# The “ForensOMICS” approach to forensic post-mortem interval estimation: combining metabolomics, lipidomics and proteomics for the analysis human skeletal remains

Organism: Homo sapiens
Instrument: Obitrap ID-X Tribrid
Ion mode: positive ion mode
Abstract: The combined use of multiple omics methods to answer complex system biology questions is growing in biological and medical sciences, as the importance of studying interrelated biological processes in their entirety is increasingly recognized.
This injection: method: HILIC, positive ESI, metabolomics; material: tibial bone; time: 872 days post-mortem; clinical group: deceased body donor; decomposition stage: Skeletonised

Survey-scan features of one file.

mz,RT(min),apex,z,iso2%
422.3833,6.61,5.5e4,-,-
130.1616,6.61,5.3e4,-,-
642.1097,6.61,4.9e4,-,-
815.0754,6.61,4.8e4,-,-
130.1625,6.61,4.5e4,-,-
464.9669,6.61,4.3e4,-,-
684.4281,6.61,4.2e4,-,-
665.4173,6.62,4.2e5,-,-
687.9316,6.62,2.9e5,-,-
522.9995,6.62,2.9e5,-,-
552.3502,6.62,2.7e5,-,-
608.3833,6.62,2.5e5,-,-
478.9736,6.62,2.1e5,-,-
596.7107,6.62,2.0e5,-,-
626.0615,6.62,1.7e5,-,-
592.7522,6.62,1.5e5,-,-
467.2997,6.62,1.4e5,-,-
638.9704,6.62,1.2e5,-,-
577.8668,6.62,1.2e5,-,-
597.0451,6.62,9.5e4,-,-
565.3597,6.62,9.4e4,-,-
844.0820,6.62,8.8e4,-,-
670.0877,6.62,6.9e4,-,-
430.2634,6.62,6.7e4,-,-
655.7459,6.62,6.7e4,-,-
735.0207,6.62,6.6e4,-,-
946.1513,6.62,6.4e4,-,-
951.5869,6.62,6.2e4,2,-
624.9551,6.62,6.0e4,-,-
582.7039,6.62,5.5e4,-,-
614.4817,6.62,5.1e4,-,-
538.6779,6.62,4.9e4,-,-
597.3796,6.62,4.2e4,-,-
134.1169,6.65,7.4e4,-,-
238.0789,6.66,3.2e5,-,-
216.0970,6.66,2.4e5,-,-
199.0705,6.66,1.5e5,-,-
261.1547,6.66,7.6e4,-,-
189.1226,6.66,4.4e4,-,-
410.7870,6.69,1.7e5,-,-
428.7973,6.69,9.0e4,-,-
493.8171,6.69,6.2e4,-,-
451.8132,6.69,5.7e4,-,-
454.7857,6.69,5.5e4,-,-
510.8250,6.69,5.3e4,-,-
171.1121,6.69,5.1e4,-,-
488.8211,6.69,4.9e4,-,-
412.7825,6.69,4.9e4,-,-
487.8096,6.69,4.6e4,-,-
259.2006,6.72,4.4e5,1,-
184.1325,6.72,1.7e5,-,-
929.5719,6.72,6.2e4,-,-
314.1809,6.72,5.5e4,-,-
414.3208,6.72,4.3e4,-,-
145.0966,6.73,4.5e5,-,-
144.9816,6.73,3.0e5,-,-
159.1486,6.73,2.3e5,-,-
477.3087,6.73,1.4e5,-,-
582.3694,6.73,1.2e5,-,-
284.2057,6.73,1.0e5,-,-
240.1795,6.73,8.5e4,-,-
494.3177,6.73,8.5e4,-,-
180.1012,6.73,6.3e4,-,-
173.1278,6.73,6.1e4,-,-
178.1220,6.73,5.5e4,-,-
408.3674,6.73,5.4e4,-,-
663.4521,6.73,5.3e4,-,-
392.7479,6.73,4.9e4,-,-
214.2520,6.73,4.4e4,-,-
298.1850,6.73,4.4e4,-,-
103.0862,6.73,4.4e4,-,-
567.3600,6.74,3.1e5,-,-
857.5957,6.74,1.9e5,2,-
646.4670,6.74,1.8e5,-,-
814.5735,6.74,1.7e5,-,-
328.2318,6.74,1.6e5,-,-
644.4075,6.74,1.5e5,-,-
727.0231,6.74,1.4e5,-,-
423.2743,6.74,1.4e5,-,-
798.4984,6.74,1.2e5,-,-
389.2568,6.74,1.2e5,-,-
445.2872,6.74,1.2e5,2,-
460.3105,6.74,1.2e5,-,-
800.5581,6.74,1.0e5,-,-
583.0741,6.74,9.4e4,-,-
651.1189,6.74,9.0e4,-,-
474.2894,6.74,8.5e4,-,-
466.4088,6.74,7.8e4,-,-
783.5602,6.74,7.4e4,-,-
629.4689,6.74,7.0e4,2,-
717.5206,6.74,6.9e4,-,-
612.7589,6.74,6.0e4,-,-
540.4450,6.74,5.8e4,-,-
651.9840,6.74,5.8e4,-,-
550.9184,6.74,5.6e4,-,-
343.1605,6.74,5.5e4,-,-
965.7137,6.74,5.3e4,-,-
539.7170,6.74,5.2e4,-,-
828.5130,6.74,5.2e4,-,-
469.8616,6.74,5.1e4,-,-
548.3630,6.74,5.0e4,-,-
370.7351,6.74,4.9e4,-,-
789.6105,6.74,4.7e4,-,-
392.3728,6.74,4.6e4,-,-
723.4581,6.74,4.2e4,-,-
173.4613,6.77,3.1e5,-,-
245.1599,6.77,1.8e5,-,-
428.2129,6.77,1.1e5,-,-
907.5601,6.77,1.0e5,-,-
536.4018,6.77,9.6e4,-,-
568.7328,6.77,8.3e4,-,-
344.1444,6.77,8.1e4,-,-
139.1224,6.77,7.9e4,-,-
607.4564,6.77,7.2e4,-,-
708.5094,6.77,7.0e4,-,-
888.1093,6.77,6.1e4,-,-
583.7430,6.77,5.5e4,-,-
695.5084,6.77,5.5e4,-,-
666.1283,6.77,5.4e4,-,-
305.3021,6.77,4.6e4,-,-
612.4243,6.77,4.2e4,-,-
179.1172,6.78,1.1e5,-,-
398.2027,6.78,5.4e4,-,-
712.3282,6.79,3.6e5,1,-
114.0657,6.79,1.5e5,-,-
211.0818,6.79,1.2e5,-,-
923.6360,6.79,9.5e4,-,-
539.3828,6.79,9.1e4,-,-
160.1326,6.79,7.9e4,-,-
594.9445,6.79,7.8e4,-,-
951.5887,6.79,7.2e4,-,-
509.3265,6.79,5.7e4,-,-
144.1014,6.79,5.5e4,-,-
342.2114,6.79,4.3e4,-,-
160.1075,6.80,1.9e5,-,-
571.2470,6.80,5.7e4,-,-
537.1916,6.82,8.7e4,1,-
592.1445,6.82,4.9e4,-,-
985.4476,6.83,5.0e4,1,-
515.2097,6.84,4.5e5,1,-
546.1390,6.84,8.8e4,-,-
490.8181,6.84,5.3e4,-,-
614.1259,6.84,4.8e4,-,-
538.2856,6.86,2.4e5,1,-
269.1124,6.86,1.0e5,-,-
475.2177,6.86,6.7e4,-,-
172.1327,6.87,2.5e5,-,-
173.4583,6.87,1.3e5,-,-
636.4441,6.87,9.1e4,3,-
651.4534,6.87,7.5e4,-,-
929.5742,6.87,7.0e4,-,-
130.1222,6.87,6.8e4,-,-
682.3646,6.87,6.7e4,-,-
412.2184,6.87,6.6e4,-,-
902.6253,6.87,6.2e4,-,-
214.1544,6.87,6.0e4,-,-
629.4692,6.87,5.8e4,-,-
539.7169,6.87,5.0e4,-,-
562.3411,6.87,4.9e4,-,-
888.1084,6.87,4.3e4,-,-
424.3627,6.87,4.3e4,-,-
127.0722,6.89,1.1e5,-,-
289.0599,6.89,4.4e4,-,-
180.1013,6.91,5.4e4,-,-
132.1015,6.92,1.2e5,-,-
188.1275,6.95,1.7e5,-,-
469.7991,6.97,2.3e5,-,-
173.4607,6.97,7.5e4,-,-
408.7884,6.97,5.2e4,-,-
492.8153,6.99,5.4e5,-,-
512.8208,6.99,4.3e5,-,-
570.7109,6.99,3.8e5,1,-
470.8104,6.99,3.8e5,-,-
489.8053,6.99,3.7e5,1,8
410.7870,6.99,3.5e5,-,-
184.9849,6.99,2.9e5,-,-
427.8134,6.99,2.5e5,-,-
428.7975,6.99,1.9e5,-,-
451.7885,6.99,1.5e5,-,-
488.8210,6.99,1.2e5,-,-
588.7215,6.99,1.1e5,-,-
186.9803,6.99,1.1e5,-,-
412.7825,6.99,1.0e5,-,-
140.9952,6.99,9.8e4,-,-
429.8087,6.99,9.2e4,-,-
451.8132,6.99,9.0e4,-,-
288.1657,6.99,8.9e4,-,-
487.8098,6.99,7.9e4,-,-
141.9828,6.99,7.5e4,-,-
430.7928,6.99,6.9e4,-,-
527.7138,6.99,6.7e4,-,-
280.8668,6.99,6.5e4,-,-
203.1020,6.99,6.2e4,-,-
161.9690,6.99,5.8e4,-,-
651.1185,6.99,5.7e4,-,-
607.7619,6.99,5.4e4,-,-
668.9817,6.99,5.1e4,-,-
544.7927,6.99,4.6e4,-,-
145.9539,6.99,4.6e4,-,-
258.9284,6.99,4.5e4,-,-
